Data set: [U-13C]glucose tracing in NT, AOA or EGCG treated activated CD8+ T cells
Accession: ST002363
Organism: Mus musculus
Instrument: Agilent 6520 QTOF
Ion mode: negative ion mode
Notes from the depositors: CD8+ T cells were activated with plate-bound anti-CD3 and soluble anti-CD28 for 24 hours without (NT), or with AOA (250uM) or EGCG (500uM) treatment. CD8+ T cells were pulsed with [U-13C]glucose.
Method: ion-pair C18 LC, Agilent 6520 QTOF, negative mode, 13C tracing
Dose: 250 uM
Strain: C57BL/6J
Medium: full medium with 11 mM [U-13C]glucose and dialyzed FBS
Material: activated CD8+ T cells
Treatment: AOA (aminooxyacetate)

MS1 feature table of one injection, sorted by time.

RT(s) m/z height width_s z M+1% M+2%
166 395.001 1.3e3 11 - - -
166 377.003 1.3e3 7 - - -
166 114.992 2.0e3 6 - - -
166 298.999 1.3e3 2 - - -
166 451.010 1.3e3 14 - - -
167 241.006 2.4e3 30 - - -
167 223.004 1.4e3 2 - - -
167 238.998 1.3e3 2 - - -
167 453.004 1.2e3 2 - - -
167 271.007 1.1e3 8 - - -
167 409.001 1.1e3 3 - - -
167 306.999 1.7e3 5 - - -
167 130.041 1.2e3 3 - - -
167 383.012 1.4e3 3 - - -
167 427.008 1.3e3 4 - - -
168 401.008 1.4e3 6 - - -
168 162.991 2.0e3 15 - - -
168 150.998 1.2e3 6 - - -
168 291.005 2.6e3 33 - - -
168 375.002 2.1e3 42 - - -
168 441.003 1.2e3 16 - - -
168 228.998 1.2e3 7 - - -
168 283.004 1.4e3 25 - - -
168 368.999 1.4e3 2 - - -
168 419.006 1.2e3 3 - - -
169 349.001 1.3e3 7 - - -
169 274.994 1.4e3 7 - - -
169 253.000 1.3e3 1 - - -
169 313.003 1.2e3 5 - - -
169 281.000 1.8e3 8 - - -
169 295.004 1.4e3 7 - - -
169 242.995 1.2e3 5 - - -
169 343.002 2.1e3 36 - - -
169 357.000 1.9e3 5 - - -
169 358.999 1.7e3 28 - - -
169 399.008 1.3e3 16 - - -
169 394.999 1.3e3 2 - - -
169 267.002 1.2e3 5 - - -
169 159.007 1.2e3 5 - - -
169 225.002 1.2e3 3 - - -
169 367.000 1.1e3 2 - - -
170 321.005 1.8e3 14 - - -
170 419.013 1.4e3 5 - - -
170 287.002 1.5e3 11 - - -
170 165.017 1.2e3 8 - - -
170 262.997 1.6e3 10 - - -
170 303.003 1.2e3 2 - - -
170 236.996 1.3e3 7 - - -
170 427.006 1.2e3 3 - - -
171 385.000 1.3e3 2 - - -
171 367.006 1.2e3 1 - - -
171 337.005 1.8e3 6 - - -
171 278.990 1.7e3 5 - - -
171 378.999 1.5e3 17 - - -
171 363.003 1.4e3 7 - - -
171 191.009 1.4e3 9 - - -
171 439.008 1.4e3 13 - - -
171 349.002 1.3e3 7 - - -
171 300.999 1.8e3 1 1 17 -
171 273.009 1.7e3 4 - - -
171 423.004 1.6e3 24 - - -
171 377.001 1.4e3 2 - - -
171 283.002 1.3e3 5 - - -
171 252.996 1.3e3 3 - - -
171 415.007 1.2e3 8 - - -
172 295.000 1.5e3 2 - - -
172 369.003 1.5e3 7 - - -
172 367.002 1.5e3 3 - - -
172 399.010 1.4e3 4 - - -
172 363.008 1.4e3 2 - - -
172 101.022 1.9e3 11 - - -
172 427.009 1.2e3 4 - - -
172 255.015 1.2e3 1 - - -
172 451.016 1.2e3 1 - - -
172 241.007 2.3e3 2 - - -
172 249.978 1.1e3 5 - - -
173 293.000 1.3e3 7 - - -
173 324.998 1.8e3 5 - - -
173 236.999 1.3e3 2 - - -
173 337.008 1.4e3 1 - - -
173 347.004 1.2e3 2 - - -
173 397.005 1.2e3 9 - - -
173 459.009 1.2e3 12 - - -
173 365.011 1.2e3 12 - - -
173 445.003 1.1e3 2 - - -
173 224.998 1.6e3 5 - - -
173 431.002 1.3e3 3 - - -
173 429.004 1.2e3 5 - - -
174 319.001 2.0e3 9 - - -
174 321.002 1.6e3 2 - - -
174 333.005 1.6e3 13 - - -
174 378.996 1.5e3 10 - - -
174 435.008 1.3e3 11 - - -
174 465.011 1.2e3 14 - - -
174 457.006 1.3e3 11 - - -
174 144.923 1.7e3 16 - - -
174 289.005 1.5e3 14 - - -
174 387.005 1.4e3 3 - - -
174 267.002 1.3e3 6 - - -
174 256.998 1.7e3 13 - - -
174 389.004 1.6e3 16 - - -
174 346.999 1.2e3 2 - - -
175 241.005 2.5e3 9 - - -
175 330.998 1.7e3 5 - - -
175 238.997 1.4e3 8 - - -
175 377.006 1.4e3 7 - - -
175 413.009 1.3e3 7 - - -
175 407.005 1.3e3 10 - - -
175 255.010 1.1e3 2 - - -
175 337.011 1.8e3 3 - - -
175 185.997 1.4e3 31 - - -
175 491.004 1.1e3 8 - - -
175 256.995 1.4e3 3 - - -
175 487.008 1.1e3 20 - - -
175 101.021 1.9e3 18 - - -
175 301.001 1.6e3 4 - - -
175 399.005 1.6e3 4 - - -
175 455.006 1.5e3 46 - - -
175 349.004 1.4e3 3 - - -
175 150.998 1.4e3 14 - - -
175 310.997 1.3e3 3 - - -
176 279.060 4.4e3 23 - - -
176 264.997 2.0e3 24 - - -
176 321.006 1.6e3 8 - - -
176 315.007 1.3e3 5 - - -
176 413.004 1.2e3 5 - - -
176 264.009 1.8e3 19 - - -
176 273.015 1.7e3 3 - - -
176 383.009 1.4e3 8 - - -
176 397.007 1.1e3 1 - - -
177 295.008 1.5e3 5 - - -
177 223.009 1.4e3 10 - - -
177 231.000 1.2e3 1 - - -
177 441.000 1.2e3 5 - - -
177 415.008 1.2e3 3 - - -
177 228.996 1.6e3 12 - - -
177 377.002 1.5e3 14 - - -
177 333.010 1.5e3 2 - - -
177 457.003 1.3e3 4 - - -
177 159.009 1.2e3 4 - - -
177 393.001 2.0e3 15 - - -
177 307.001 1.9e3 7 - - -
177 390.999 1.8e3 12 - - -
177 311.001 1.2e3 3 - - -
178 319.002 1.7e3 2 - - -
178 162.993 1.9e3 13 - - -
178 453.011 1.2e3 2 - - -
178 475.006 1.1e3 13 - - -
178 337.005 1.8e3 1 - - -
178 313.003 1.5e3 19 - - -
178 489.009 1.4e3 12 - - -
178 247.002 1.4e3 2 - - -
178 353.020 1.4e3 1 - - -
178 197.808 1.2e3 6 - - -
178 303.006 1.5e3 4 - - -
178 238.995 1.4e3 7 - - -
178 385.004 1.4e3 3 - - -
178 346.996 1.4e3 1 - - -
179 375.003 2.0e3 15 - - -
179 285.001 1.5e3 21 - - -
179 207.002 1.2e3 7 - - -
179 317.003 1.7e3 10 - - -
179 262.999 1.6e3 9 - - -
179 383.008 1.3e3 1 - - -
179 170.994 1.2e3 10 - - -
179 273.011 2.2e3 5 - - -
179 218.992 2.1e3 23 - - -
179 213.007 1.6e3 2 - - -
179 439.006 1.4e3 5 - - -
179 271.008 1.1e3 2 - - -
179 360.999 2.3e3 48 - - -
179 305.005 1.8e3 3 - - -
180 333.005 1.5e3 3 - - -
180 315.001 1.5e3 2 - - -
180 491.002 1.2e3 2 - - -
180 289.005 1.8e3 3 - - -
180 381.001 1.5e3 7 - - -
180 260.996 1.4e3 3 - - -
180 255.013 1.4e3 4 - - -
180 431.009 1.3e3 5 - - -
180 268.997 2.6e3 28 - - -
180 264.994 1.9e3 2 - - -
180 159.006 1.8e3 2 - - -
180 180.990 1.7e3 6 - - -
180 256.999 1.7e3 6 - - -
180 407.007 1.5e3 5 - - -
180 427.003 1.4e3 5 - - -
180 292.998 1.3e3 6 - - -
180 242.998 1.2e3 3 - - -
181 383.014 1.4e3 1 - - -
181 161.044 1.1e3 13 - - -
181 226.995 3.8e3 2 - - -
181 401.008 1.6e3 8 - - -
181 315.009 1.4e3 2 - - -
181 259.001 3.2e3 51 - - -
181 295.006 2.0e3 3 - - -
181 301.006 1.9e3 4 - - -
181 399.004 1.6e3 3 - - -
181 397.005 1.5e3 10 - - -
181 451.006 1.2e3 3 - - -
